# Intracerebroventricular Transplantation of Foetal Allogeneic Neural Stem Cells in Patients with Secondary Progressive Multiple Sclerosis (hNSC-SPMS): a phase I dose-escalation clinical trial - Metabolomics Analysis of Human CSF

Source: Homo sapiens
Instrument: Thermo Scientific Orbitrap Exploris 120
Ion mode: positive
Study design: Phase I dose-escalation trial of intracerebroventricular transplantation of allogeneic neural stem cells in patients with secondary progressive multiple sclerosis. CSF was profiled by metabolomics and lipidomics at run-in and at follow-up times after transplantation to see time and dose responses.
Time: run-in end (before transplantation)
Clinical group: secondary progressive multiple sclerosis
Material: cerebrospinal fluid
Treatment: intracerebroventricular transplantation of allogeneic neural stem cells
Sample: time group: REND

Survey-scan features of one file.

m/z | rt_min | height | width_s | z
91.5048 | 0.02 | 3.2e5 | 9 | -
101.0118 | 0.03 | 1.1e5 | 4 | -
138.9801 | 0.03 | 6.7e4 | 6 | -
143.9969 | 0.03 | 5.2e4 | 15 | -
138.4800 | 0.03 | 1.6e5 | 4 | -
296.5382 | 0.03 | 5.6e4 | 5 | -
114.0216 | 0.03 | 4.7e4 | 7 | -
143.9589 | 0.03 | 1.4e5 | 2 | -
116.0528 | 0.03 | 4.6e4 | 2 | -
181.9956 | 0.04 | 5.4e4 | 1 | -
171.1128 | 0.04 | 4.9e4 | 2 | -
106.5202 | 0.04 | 6.0e4 | 2 | -
285.8936 | 0.05 | 1.7e5 | 6 | -
122.9639 | 0.05 | 4.9e4 | 8 | -
249.9573 | 0.05 | 4.6e4 | 1 | -
74.0964 | 0.05 | 7.2e5 | 2 | -
160.9644 | 0.05 | 2.3e5 | 10 | -
116.5243 | 0.05 | 1.1e5 | 6 | -
246.8624 | 0.05 | 8.7e4 | 4 | -
181.9954 | 0.05 | 8.0e4 | 2 | -
303.9042 | 0.05 | 5.9e4 | 6 | -
132.9753 | 0.05 | 5.4e4 | 8 | -
196.9936 | 0.05 | 5.2e4 | 3 | -
110.5122 | 0.05 | 5.1e4 | 2 | -
195.9934 | 0.06 | 3.0e5 | 9 | -
264.8729 | 0.06 | 1.2e5 | 6 | -
113.0295 | 0.06 | 1.1e5 | 5 | -
224.9885 | 0.06 | 5.7e4 | 6 | -
329.9196 | 0.06 | 5.4e4 | 3 | -
191.0012 | 0.06 | 5.0e4 | 6 | -
201.1122 | 0.06 | 4.9e4 | 3 | -
142.9557 | 0.06 | 4.7e4 | 6 | -
318.9076 | 0.06 | 4.7e4 | 4 | -
305.8995 | 0.06 | 3.4e5 | 7 | -
87.5058 | 0.06 | 1.1e5 | 7 | -
201.9725 | 0.06 | 5.3e4 | 3 | -
143.9628 | 0.06 | 5.3e4 | 6 | -
201.1485 | 0.06 | 4.9e4 | 33 | -
173.9960 | 0.06 | 4.8e4 | 5 | -
181.1223 | 0.06 | 4.7e4 | 4 | -
193.9891 | 0.06 | 4.7e4 | 8 | -
141.0147 | 0.06 | 4.5e4 | 2 | -
184.9855 | 0.07 | 6.7e5 | 3 | 1
126.9721 | 0.07 | 3.3e5 | 7 | -
109.5242 | 0.07 | 7.3e4 | 9 | -
235.9598 | 0.07 | 7.2e4 | 9 | -
103.5093 | 0.07 | 6.7e4 | 1 | -
119.0295 | 0.07 | 2.0e5 | 5 | -
143.9590 | 0.07 | 1.6e5 | 4 | -
105.0164 | 0.07 | 1.6e5 | 6 | -
112.5198 | 0.07 | 9.4e4 | 2 | -
88.0043 | 0.07 | 9.0e4 | 12 | -
183.9692 | 0.07 | 5.2e4 | 8 | -
356.0696 | 0.07 | 5.1e4 | 3 | -
125.9643 | 0.07 | 5.0e4 | 5 | -
187.1328 | 0.07 | 4.9e4 | 2 | -
118.0864 | 0.08 | 7.4e5 | 4 | -
167.9986 | 0.08 | 2.4e5 | 8 | -
226.9544 | 0.08 | 6.6e4 | 2 | -
160.0055 | 0.08 | 5.9e4 | 11 | -
170.9612 | 0.08 | 4.5e4 | 2 | -
90.5071 | 0.08 | 6.8e5 | 4 | -
142.9912 | 0.08 | 5.4e4 | 9 | -
105.9538 | 0.08 | 4.4e4 | 3 | -
184.9855 | 0.08 | 6.4e5 | 6 | 1
181.9958 | 0.08 | 7.2e4 | 4 | -
163.9838 | 0.08 | 6.2e4 | 8 | -
306.8947 | 0.08 | 5.8e4 | 6 | -
249.9572 | 0.08 | 5.5e4 | 2 | -
156.9906 | 0.09 | 1.4e5 | 25 | -
300.0551 | 0.09 | 7.9e4 | 7 | -
85.0285 | 0.09 | 4.9e4 | 30 | -
297.0370 | 0.09 | 4.4e4 | 4 | -
115.9642 | 0.10 | 2.3e5 | 1 | -
119.0295 | 0.10 | 1.7e5 | 4 | -
103.5093 | 0.10 | 5.5e4 | 1 | -
165.9829 | 0.10 | 9.4e4 | 12 | -
167.1066 | 0.10 | 4.6e4 | 1 | -
179.4932 | 0.11 | 5.9e4 | 8 | -
107.0199 | 0.11 | 2.7e5 | 10 | -
106.5202 | 0.11 | 5.0e4 | 8 | -
228.2323 | 0.11 | 4.5e4 | 4 | -
75.0998 | 0.12 | 6.1e4 | 11 | -
102.5087 | 0.12 | 7.5e4 | 3 | -
741.1958 | 0.12 | 5.4e4 | 5 | -
171.1016 | 0.12 | 6.3e4 | 7 | -
115.9642 | 0.13 | 2.1e5 | 2 | -
143.9589 | 0.13 | 1.0e5 | 1 | -
114.0915 | 0.13 | 5.0e4 | 9 | -
181.9960 | 0.13 | 6.3e4 | 4 | -
282.2509 | 0.13 | 5.7e4 | 11 | -
183.9822 | 0.13 | 4.6e4 | 28 | -
101.0118 | 0.14 | 8.7e4 | 4 | -
68.9935 | 0.14 | 7.3e5 | 18 | -
240.2404 | 0.14 | 4.8e4 | 1 | -
115.9642 | 0.15 | 1.8e5 | 4 | -
373.1047 | 0.15 | 7.6e4 | 5 | -
113.0295 | 0.15 | 7.5e4 | 5 | -
385.3467 | 0.15 | 4.8e4 | 6 | -
186.0761 | 0.15 | 4.5e4 | 15 | -
156.0655 | 0.15 | 4.4e4 | 29 | -
338.3418 | 0.16 | 4.5e4 | 14 | -
138.0550 | 0.17 | 4.7e4 | 32 | -
119.0295 | 0.17 | 1.4e5 | 2 | -
112.5197 | 0.17 | 6.7e4 | 2 | -
88.0232 | 0.17 | 5.5e4 | 12 | -
162.9981 | 0.18 | 6.1e4 | 31 | -
90.5071 | 0.18 | 5.0e5 | 5 | -
102.5087 | 0.18 | 4.9e4 | 3 | -
313.2374 | 0.19 | 4.9e4 | 29 | -
184.9855 | 0.20 | 4.1e5 | 4 | -
118.0864 | 0.20 | 7.6e5 | 8 | -
115.0173 | 0.20 | 5.0e4 | 8 | -
171.1015 | 0.20 | 4.5e4 | 6 | -
143.9590 | 0.21 | 1.2e5 | 5 | -
159.9648 | 0.21 | 6.2e4 | 2 | -
100.0141 | 0.21 | 1.9e5 | 24 | -
87.5057 | 0.21 | 6.8e4 | 6 | -
390.1117 | 0.21 | 4.9e4 | 22 | -
150.0142 | 0.21 | 4.8e4 | 28 | -
90.5071 | 0.22 | 5.4e5 | 1 | -
99.5147 | 0.22 | 9.9e4 | 3 | -
112.5196 | 0.22 | 5.6e4 | 5 | -
125.0962 | 0.22 | 4.6e4 | 4 | -
98.0602 | 0.22 | 4.8e4 | 2 | -
115.9642 | 0.23 | 1.9e5 | 9 | -
91.0277 | 0.23 | 6.4e4 | 19 | -
113.0294 | 0.23 | 6.3e4 | 1 | -
477.3256 | 0.23 | 4.5e4 | 6 | -
158.0029 | 0.23 | 4.4e5 | 25 | -
90.5073 | 0.23 | 4.0e5 | 2 | -
481.1576 | 0.23 | 4.4e4 | 8 | -
102.1279 | 0.24 | 2.4e5 | 32 | -
356.0694 | 0.24 | 5.3e4 | 5 | -
67.9958 | 0.24 | 4.7e4 | 2 | -
181.9959 | 0.24 | 4.4e4 | 3 | -
78.5003 | 0.24 | 5.5e4 | 3 | -
100.5129 | 0.24 | 4.8e4 | 6 | -
119.0294 | 0.25 | 1.3e5 | 3 | -
101.0599 | 0.25 | 7.4e4 | 13 | -
119.0295 | 0.26 | 1.2e5 | 4 | -
181.1223 | 0.26 | 5.3e4 | 28 | -
184.9855 | 0.26 | 4.0e5 | 4 | -
476.3220 | 0.26 | 1.3e5 | 31 | -
255.1955 | 0.26 | 4.5e4 | 18 | -
113.0293 | 0.27 | 6.0e4 | 3 | -
73.0647 | 0.27 | 4.9e4 | 4 | -
267.2319 | 0.27 | 4.7e4 | 9 | -
582.2076 | 0.28 | 1.0e5 | 27 | -
99.5144 | 0.28 | 9.7e4 | 6 | -
249.5929 | 0.28 | 5.8e4 | 22 | -
201.1121 | 0.28 | 4.8e4 | 28 | -
305.2476 | 0.28 | 4.5e4 | 9 | -
159.9619 | 0.28 | 4.8e4 | 12 | -
90.5071 | 0.29 | 4.7e5 | 4 | -
98.0162 | 0.29 | 1.0e5 | 3 | -
741.1958 | 0.29 | 4.5e4 | 13 | 1
143.9590 | 0.29 | 8.2e4 | 4 | -
87.5056 | 0.29 | 6.5e4 | 1 | -
300.0551 | 0.30 | 5.4e4 | 3 | -
191.9780 | 0.30 | 5.3e4 | 18 | -
385.3466 | 0.30 | 4.9e4 | 19 | -
140.0707 | 0.30 | 4.5e4 | 9 | -
225.1849 | 0.30 | 5.0e4 | 31 | -
167.1066 | 0.30 | 4.9e4 | 28 | -
89.0108 | 0.31 | 7.1e4 | 10 | -
99.5154 | 0.31 | 4.9e4 | 2 | -
149.9560 | 0.31 | 4.8e4 | 19 | -
282.9104 | 0.31 | 1.4e5 | 29 | -
183.1379 | 0.31 | 5.4e4 | 34 | -
87.5055 | 0.32 | 6.5e4 | 2 | -
184.9855 | 0.33 | 3.7e5 | 3 | -
159.9645 | 0.34 | 6.6e4 | 10 | -
448.1172 | 0.34 | 5.0e4 | 20 | -
211.1329 | 0.34 | 5.0e4 | 32 | -
656.2266 | 0.35 | 5.8e4 | 31 | -
88.0758 | 0.35 | 5.0e4 | 32 | -
112.5197 | 0.35 | 4.6e4 | 2 | -
98.0160 | 0.35 | 9.3e4 | 5 | -
119.0295 | 0.35 | 8.9e4 | 3 | -
125.5356 | 0.35 | 4.9e4 | 21 | -
184.9855 | 0.36 | 3.5e5 | 1 | -
559.1317 | 0.36 | 5.1e4 | 29 | -
373.1046 | 0.36 | 5.0e4 | 8 | -
181.9958 | 0.36 | 4.9e4 | 5 | -
283.2268 | 0.36 | 4.5e4 | 24 | -
113.0295 | 0.36 | 5.9e4 | 4 | -
86.5057 | 0.36 | 5.5e4 | 11 | -
285.2789 | 0.37 | 4.6e4 | 12 | -
107.0199 | 0.38 | 2.5e5 | 20 | -
143.9589 | 0.38 | 9.0e4 | 3 | -
87.5057 | 0.38 | 6.7e4 | 7 | -
508.1888 | 0.38 | 8.6e4 | 18 | -
333.2908 | 0.38 | 4.4e4 | 15 | -
159.1128 | 0.39 | 6.2e4 | 32 | -
116.0528 | 0.39 | 4.4e4 | 22 | -
184.9855 | 0.39 | 3.6e5 | 5 | -
371.3156 | 0.39 | 5.3e4 | 28 | -
270.8866 | 0.39 | 4.4e4 | 22 | -
115.9642 | 0.40 | 1.5e5 | 6 | -
130.9046 | 0.40 | 5.0e4 | 33 | -
98.5029 | 0.40 | 5.4e4 | 4 | -
90.5071 | 0.41 | 4.2e5 | 2 | -
78.5004 | 0.41 | 4.5e4 | 5 | -
130.0864 | 0.41 | 5.2e4 | 27 | -
204.9668 | 0.43 | 6.8e4 | 29 | -
186.9926 | 0.43 | 5.6e4 | 22 | -
112.5197 | 0.43 | 4.9e4 | 2 | -
90.5071 | 0.44 | 3.9e5 | 4 | -
71.0290 | 0.44 | 5.3e4 | 6 | -
83.0387 | 0.44 | 4.4e4 | 4 | -
186.0761 | 0.44 | 4.8e4 | 13 | -
68.9935 | 0.44 | 5.2e5 | 1 | -
171.1015 | 0.44 | 5.2e4 | 11 | -
184.9855 | 0.46 | 3.3e5 | 2 | -
120.5257 | 0.46 | 4.8e4 | 7 | -
115.9642 | 0.47 | 1.5e5 | 5 | -
159.9649 | 0.48 | 6.5e4 | 10 | -
154.0443 | 0.48 | 5.5e4 | 14 | -
99.5154 | 0.48 | 5.3e4 | 2 | -
87.5055 | 0.48 | 6.6e4 | 4 | -
285.2061 | 0.48 | 6.2e4 | 32 | -
119.0295 | 0.49 | 1.3e5 | 3 | -
78.5002 | 0.49 | 6.0e4 | 1 | -
365.1935 | 0.49 | 4.4e4 | 15 | -
171.1016 | 0.50 | 5.4e4 | 4 | -
187.1328 | 0.50 | 4.5e4 | 28 | -
90.5070 | 0.50 | 3.9e5 | 2 | -
373.1049 | 0.50 | 6.2e4 | 10 | -
112.5195 | 0.50 | 6.0e4 | 2 | -
185.1172 | 0.50 | 5.2e4 | 28 | -
143.9590 | 0.51 | 8.5e4 | 11 | -
161.9696 | 0.51 | 7.7e4 | 10 | -
170.4880 | 0.52 | 5.6e4 | 7 | -
159.0652 | 0.52 | 6.4e4 | 34 | -
87.5058 | 0.52 | 5.9e4 | 6 | -
100.9320 | 0.53 | 4.8e4 | 4 | -
197.9848 | 0.53 | 4.8e4 | 13 | -
101.0599 | 0.54 | 8.1e4 | 6 | -
113.0295 | 0.54 | 6.5e4 | 3 | -
353.2664 | 0.54 | 4.5e4 | 8 | -
119.0294 | 0.55 | 1.1e5 | 2 | -
98.0161 | 0.55 | 8.8e4 | 5 | -
221.0346 | 0.55 | 6.1e4 | 33 | -
295.8831 | 0.56 | 4.8e4 | 5 | -
90.5071 | 0.56 | 4.3e5 | 5 | -
112.5198 | 0.56 | 5.8e4 | 4 | -
119.5171 | 0.56 | 5.7e4 | 3 | -
103.5093 | 0.56 | 5.1e4 | 9 | -
243.1591 | 0.56 | 4.6e4 | 30 | -
267.2319 | 0.56 | 4.4e4 | 17 | -
83.0856 | 0.57 | 4.9e4 | 13 | -
141.0547 | 0.57 | 4.8e4 | 5 | -
171.1016 | 0.57 | 4.6e4 | 2 | -
78.5003 | 0.57 | 4.5e4 | 3 | -
97.9689 | 0.57 | 6.5e4 | 7 | -
111.5302 | 0.57 | 6.1e4 | 7 | -
259.0285 | 0.57 | 4.9e4 | 7 | -
239.9954 | 0.57 | 4.4e4 | 21 | -
68.9935 | 0.57 | 6.2e5 | 5 | -
242.9825 | 0.57 | 5.3e4 | 31 | -
125.9863 | 0.58 | 4.0e5 | 1 | -
84.0355 | 0.58 | 2.5e5 | 3 | -
71.5286 | 0.58 | 2.5e5 | 1 | -
91.0273 | 0.58 | 1.7e5 | 1 | -
143.9951 | 0.58 | 9.9e4 | 2 | -
146.4969 | 0.59 | 1.1e5 | 2 | -
274.9449 | 0.59 | 1.1e5 | 2 | -
120.9917 | 0.59 | 7.3e4 | 1 | -
296.9655 | 0.59 | 3.9e5 | 2 | -
91.0276 | 0.59 | 3.8e5 | 1 | -
233.6179 | 0.59 | 3.1e5 | 2 | 2
110.5417 | 0.59 | 2.0e5 | 2 | -
134.9890 | 0.59 | 1.8e5 | 2 | -
82.0224 | 0.59 | 1.8e5 | 2 | -
103.5482 | 0.59 | 1.8e5 | 2 | -
75.0323 | 0.59 | 1.7e5 | 2 | -
281.0616 | 0.59 | 1.6e5 | 2 | -
104.5417 | 0.59 | 1.5e5 | 2 | -
271.9165 | 0.59 | 1.4e5 | 2 | -
253.9437 | 0.59 | 1.4e5 | 2 | -
92.5225 | 0.59 | 1.3e5 | 3 | -
84.0340 | 0.59 | 1.3e5 | 2 | -
88.0233 | 0.59 | 1.3e5 | 2 | -
99.0336 | 0.59 | 1.1e5 | 3 | -
231.0350 | 0.59 | 1.1e5 | 2 | -
109.5607 | 0.59 | 1.1e5 | 3 | -
143.9590 | 0.59 | 1.1e5 | 3 | -
155.5022 | 0.59 | 1.1e5 | 2 | -
275.9468 | 0.59 | 1.1e5 | 2 | -
317.5725 | 0.59 | 9.8e4 | 2 | -
221.6178 | 0.59 | 9.2e4 | 2 | -
78.0370 | 0.59 | 8.9e4 | 3 | -
300.8978 | 0.59 | 6.0e4 | 2 | -
269.9547 | 0.59 | 5.2e4 | 2 | -
273.9495 | 0.60 | 7.3e5 | 2 | -
103.0533 | 0.60 | 5.4e5 | 2 | -
167.0128 | 0.60 | 5.2e5 | 2 | -
99.5313 | 0.60 | 5.0e5 | 2 | -
143.9968 | 0.60 | 4.0e5 | 2 | -
239.9667 | 0.60 | 3.6e5 | 2 | -
97.0546 | 0.60 | 2.2e5 | 2 | -
80.0344 | 0.60 | 1.6e5 | 3 | -
257.9772 | 0.60 | 1.6e5 | 2 | -
93.0389 | 0.60 | 1.5e5 | 2 | -
84.9598 | 0.60 | 1.4e5 | 2 | -
232.9229 | 0.60 | 1.4e5 | 2 | -
243.0537 | 0.60 | 1.4e5 | 2 | -
99.0425 | 0.60 | 1.3e5 | 2 | -
177.0509 | 0.60 | 1.3e5 | 2 | -
250.9335 | 0.60 | 1.3e5 | 2 | -
227.9443 | 0.60 | 1.1e5 | 2 | -
80.5321 | 0.60 | 1.1e5 | 2 | -
318.9084 | 0.60 | 1.0e5 | 2 | -
148.0274 | 0.60 | 1.0e5 | 2 | -
111.5582 | 0.60 | 8.9e4 | 1 | -
248.9006 | 0.60 | 8.5e4 | 1 | -
97.5338 | 0.60 | 8.4e4 | 1 | -
188.1282 | 0.60 | 8.2e4 | 2 | -
214.9125 | 0.60 | 6.7e4 | 2 | -
201.6519 | 0.60 | 5.6e4 | 2 | -
193.0458 | 0.60 | 5.1e4 | 2 | -
303.0273 | 0.60 | 4.6e4 | 2 | -
146.0298 | 0.60 | 6.6e5 | 2 | -
103.5517 | 0.60 | 5.9e5 | 2 | -
97.5517 | 0.60 | 4.7e5 | 2 | -
218.9836 | 0.60 | 4.6e5 | 2 | -
168.0506 | 0.60 | 4.6e5 | 2 | 1
95.5457 | 0.60 | 3.7e5 | 1 | -
448.2907 | 0.60 | 3.4e5 | 32 | -
244.9468 | 0.60 | 3.1e5 | 2 | -
82.0395 | 0.60 | 2.8e5 | 2 | -
103.5425 | 0.60 | 2.6e5 | 2 | -
272.9417 | 0.60 | 2.5e5 | 2 | -
218.1570 | 0.60 | 2.2e5 | 2 | 2
103.0506 | 0.60 | 1.8e5 | 1 | -
119.0140 | 0.60 | 1.8e5 | 2 | -
284.0214 | 0.60 | 1.8e5 | 2 | -
182.9624 | 0.60 | 1.5e5 | 2 | -
220.9812 | 0.60 | 1.5e5 | 2 | -
206.6490 | 0.60 | 1.3e5 | 2 | -
161.0295 | 0.60 | 1.2e5 | 2 | -
400.9390 | 0.60 | 1.2e5 | 1 | -
140.5261 | 0.60 | 1.1e5 | 2 | -
129.0146 | 0.60 | 1.1e5 | 1 | -
128.5198 | 0.60 | 1.1e5 | 2 | -
270.0309 | 0.60 | 1.0e5 | 2 | -
216.9506 | 0.60 | 9.6e4 | 2 | -
130.5221 | 0.60 | 9.1e4 | 2 | -
263.0031 | 0.60 | 7.6e4 | 2 | -
167.0484 | 0.60 | 6.5e4 | 2 | -
86.9928 | 0.60 | 6.5e4 | 2 | -
93.0336 | 0.60 | 6.0e4 | 1 | -
72.5295 | 0.60 | 5.6e4 | 1 | -
98.5349 | 0.60 | 5.4e4 | 2 | -
318.5710 | 0.60 | 4.5e4 | 1 | -
141.0510 | 0.61 | 7.0e5 | 2 | 1
124.0413 | 0.61 | 5.2e5 | 2 | -
103.0543 | 0.61 | 4.7e5 | 2 | -
170.0410 | 0.61 | 4.2e5 | 2 | -
98.0346 | 0.61 | 3.7e5 | 2 | -
184.9855 | 0.61 | 3.3e5 | 2 | -
165.0509 | 0.61 | 3.0e5 | 2 | -
139.5273 | 0.61 | 3.0e5 | 3 | -
280.0629 | 0.61 | 2.8e5 | 2 | 2
172.0454 | 0.61 | 2.4e5 | 2 | -
142.0350 | 0.61 | 2.4e5 | 3 | -
261.0054 | 0.61 | 2.3e5 | 2 | -
286.0258 | 0.61 | 2.3e5 | 2 | 1
118.0351 | 0.61 | 2.0e5 | 2 | -
317.0725 | 0.61 | 2.0e5 | 2 | -
242.6231 | 0.61 | 2.0e5 | 2 | -
284.0802 | 0.61 | 1.7e5 | 2 | -
156.0141 | 0.61 | 1.5e5 | 3 | -
250.9605 | 0.61 | 1.5e5 | 2 | -
282.0310 | 0.61 | 1.4e5 | 2 | -
92.5405 | 0.61 | 1.4e5 | 2 | -
141.0271 | 0.61 | 1.1e5 | 2 | -
159.0138 | 0.61 | 1.1e5 | 2 | -
203.0066 | 0.61 | 1.1e5 | 2 | -
90.0455 | 0.61 | 1.1e5 | 2 | -
173.0295 | 0.61 | 9.9e4 | 2 | -
99.0442 | 0.61 | 9.9e4 | 2 | -
140.0557 | 0.61 | 9.6e4 | 2 | -
177.0244 | 0.61 | 8.9e4 | 2 | -
260.0101 | 0.61 | 8.7e4 | 2 | -
184.0455 | 0.61 | 8.4e4 | 2 | -
242.9950 | 0.61 | 6.9e4 | 2 | -
191.0401 | 0.61 | 6.6e4 | 1 | -
140.0276 | 0.61 | 6.5e4 | 2 | -
179.9907 | 0.61 | 6.1e4 | 2 | -
111.0097 | 0.61 | 6.5e5 | 2 | -
97.0532 | 0.61 | 2.6e5 | 1 | -
195.0615 | 0.61 | 2.6e5 | 2 | -
95.5457 | 0.61 | 2.3e5 | 1 | -
147.0251 | 0.61 | 2.1e5 | 2 | -
87.0805 | 0.61 | 2.0e5 | 2 | -
156.0505 | 0.61 | 2.0e5 | 2 | -
103.5607 | 0.61 | 1.8e5 | 2 | -
245.9947 | 0.61 | 1.2e5 | 2 | -
